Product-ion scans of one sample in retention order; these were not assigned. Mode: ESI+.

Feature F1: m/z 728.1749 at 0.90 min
mz | 163.0402 | 185.0204 | 215.0530 | 359.0769 | 377.0848 | 378.0893
height | 285 | 89 | 194 | 89 | 999 | 133

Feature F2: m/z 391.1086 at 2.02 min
mz | 124.9908 | 135.0445 | 138.0667 | 143.0030 | 163.0396 | 189.0062 | 195.0874 | 196.0909 | 269.0551 | 273.0277
height | 55 | 65 | 178 | 40 | 161 | 40 | 999 | 104 | 43 | 96

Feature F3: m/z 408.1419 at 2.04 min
mz | 127.0327 | 138.0651 | 144.0363 | 149.0817 | 153.0423 | 166.0451 | 175.0506 | 194.0805 | 195.0577 | 195.0878 | 196.0495 | 201.0722 | 204.0621 | 210.0774 | 217.0698 | 218.0706 | 223.0669 | 232.0724 | 233.0747 | 235.0790 | 241.0770 | 242.0782 | 251.0469 | 255.0423 | 269.0577 | 273.0528 | 287.0662 | 320.1081
height | 49 | 44 | 115 | 48 | 114 | 169 | 194 | 124 | 54 | 154 | 43 | 39 | 213 | 92 | 566 | 32 | 153 | 880 | 35 | 125 | 999 | 35 | 73 | 62 | 69 | 85 | 128 | 300

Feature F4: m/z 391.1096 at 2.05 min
mz | 135.0457 | 138.0669 | 163.0385 | 195.0878 | 196.0897 | 273.0267
height | 30 | 129 | 131 | 999 | 121 | 38

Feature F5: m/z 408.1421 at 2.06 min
mz | 127.0335 | 138.0664 | 144.0372 | 149.0834 | 153.0430 | 166.0455 | 175.0502 | 187.0446 | 194.0810 | 195.0566 | 195.0882 | 196.0481 | 201.0712 | 204.0622 | 210.0773 | 217.0701 | 223.0671 | 232.0720 | 233.0740 | 235.0797 | 241.0775 | 242.0793 | 255.0395 | 269.0559 | 273.0488 | 287.0676 | 320.1067
height | 39 | 82 | 125 | 75 | 89 | 250 | 190 | 37 | 135 | 72 | 203 | 42 | 41 | 173 | 86 | 601 | 113 | 816 | 32 | 132 | 999 | 77 | 53 | 100 | 66 | 156 | 287

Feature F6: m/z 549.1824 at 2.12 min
mz | 138.0659 | 163.0390 | 164.0426 | 195.0877 | 196.0902
height | 55 | 267 | 38 | 999 | 104

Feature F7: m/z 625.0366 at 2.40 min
mz | 477.9895 | 540.0054 | 558.0171 | 622.0289 | 623.0311
height | 41 | 113 | 38 | 999 | 181

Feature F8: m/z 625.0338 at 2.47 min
mz | 477.9901 | 540.0060 | 558.0158 | 622.0284 | 623.0317
height | 49 | 127 | 46 | 999 | 176

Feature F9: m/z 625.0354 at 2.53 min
mz | 475.9916 | 477.9892 | 540.0061 | 558.0169 | 622.0289 | 623.0317
height | 31 | 47 | 130 | 46 | 999 | 174

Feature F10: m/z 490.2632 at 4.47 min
mz | 147.0427 | 194.0899 | 237.1318 | 255.1331 | 293.1567 | 307.1750 | 311.1652 | 329.1765 | 330.1815 | 406.2430 | 490.2646
height | 139 | 100 | 24 | 27 | 35 | 81 | 65 | 216 | 37 | 28 | 999

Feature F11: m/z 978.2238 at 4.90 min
mz | 357.2057 | 358.2057 | 644.0095 | 645.0152
height | 367 | 123 | 999 | 136

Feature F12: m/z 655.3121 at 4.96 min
mz | 191.0699 | 192.0740 | 285.1846 | 335.1096 | 353.1260 | 354.1301 | 652.2704
height | 999 | 104 | 54 | 53 | 104 | 48 | 47

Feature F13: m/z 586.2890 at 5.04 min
mz | 287.1112 | 584.2297
height | 999 | 290

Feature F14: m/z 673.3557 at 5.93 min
mz | 371.1646 | 442.2437 | 673.3556
height | 59 | 54 | 999

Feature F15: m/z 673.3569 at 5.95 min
mz | 371.1683 | 372.1663 | 673.3570
height | 215 | 43 | 999

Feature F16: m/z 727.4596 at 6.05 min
mz | 72.0811 | 86.0955 | 157.1346 | 183.1115 | 184.1315 | 185.1285 | 201.1206 | 245.1849 | 285.1795 | 295.1658 | 296.1653 | 313.1754 | 314.1756 | 366.2377 | 384.2485 | 394.2328 | 395.2339 | 396.2440 | 412.2444 | 413.2484 | 414.2471 | 483.2825 | 484.2856 | 485.2908 | 596.3680 | 597.3708
height | 82 | 57 | 160 | 30 | 32 | 158 | 63 | 54 | 54 | 221 | 70 | 553 | 119 | 79 | 152 | 717 | 159 | 41 | 999 | 217 | 52 | 826 | 198 | 34 | 87 | 35

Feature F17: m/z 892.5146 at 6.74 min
mz | 745.4402 | 746.4559 | 892.5182
height | 51 | 59 | 999

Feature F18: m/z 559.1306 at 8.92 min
mz | 334.7212 | 559.1329
height | 45 | 999

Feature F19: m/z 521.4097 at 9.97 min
mz | 87.9761 | 521.4081
height | 57 | 999

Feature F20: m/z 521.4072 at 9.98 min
mz | 521.4094
height | 999

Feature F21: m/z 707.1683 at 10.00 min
mz | 184.8878 | 707.1697
height | 32 | 999

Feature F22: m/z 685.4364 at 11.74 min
mz | 368.9541 | 685.4362
height | 6 | 999

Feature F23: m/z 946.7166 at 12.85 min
mz | 597.4928 | 877.7233 | 878.7281 | 879.7261 | 944.6500
height | 57 | 999 | 470 | 164 | 50

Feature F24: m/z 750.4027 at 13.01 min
mz | 295.8952 | 317.8750 | 368.9550 | 386.9592 | 709.3798 | 710.3801 | 711.3840 | 712.3809
height | 79 | 116 | 58 | 52 | 999 | 620 | 589 | 127

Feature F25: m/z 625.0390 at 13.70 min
mz | 477.9891 | 540.0057 | 558.0164 | 622.0292 | 623.0316
height | 51 | 126 | 43 | 999 | 176

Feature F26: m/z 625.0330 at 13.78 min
mz | 477.9898 | 540.0060 | 558.0156 | 622.0289 | 623.0323
height | 45 | 111 | 37 | 999 | 178

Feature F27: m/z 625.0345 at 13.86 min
mz | 477.9892 | 540.0062 | 558.0170 | 622.0291 | 623.0319
height | 43 | 107 | 39 | 999 | 177

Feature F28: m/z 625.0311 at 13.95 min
mz | 477.9895 | 540.0054 | 558.0164 | 622.0289 | 623.0314
height | 46 | 110 | 41 | 999 | 180

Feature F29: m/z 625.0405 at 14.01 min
mz | 477.9899 | 540.0060 | 558.0172 | 622.0292 | 623.0316
height | 45 | 113 | 42 | 999 | 174

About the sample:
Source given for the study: food metagenome
Acquired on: maXis
Preparation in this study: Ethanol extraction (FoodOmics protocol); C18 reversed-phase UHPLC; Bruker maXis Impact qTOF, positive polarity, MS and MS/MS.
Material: coffee
Method: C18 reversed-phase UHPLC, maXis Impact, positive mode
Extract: ethanol
Title: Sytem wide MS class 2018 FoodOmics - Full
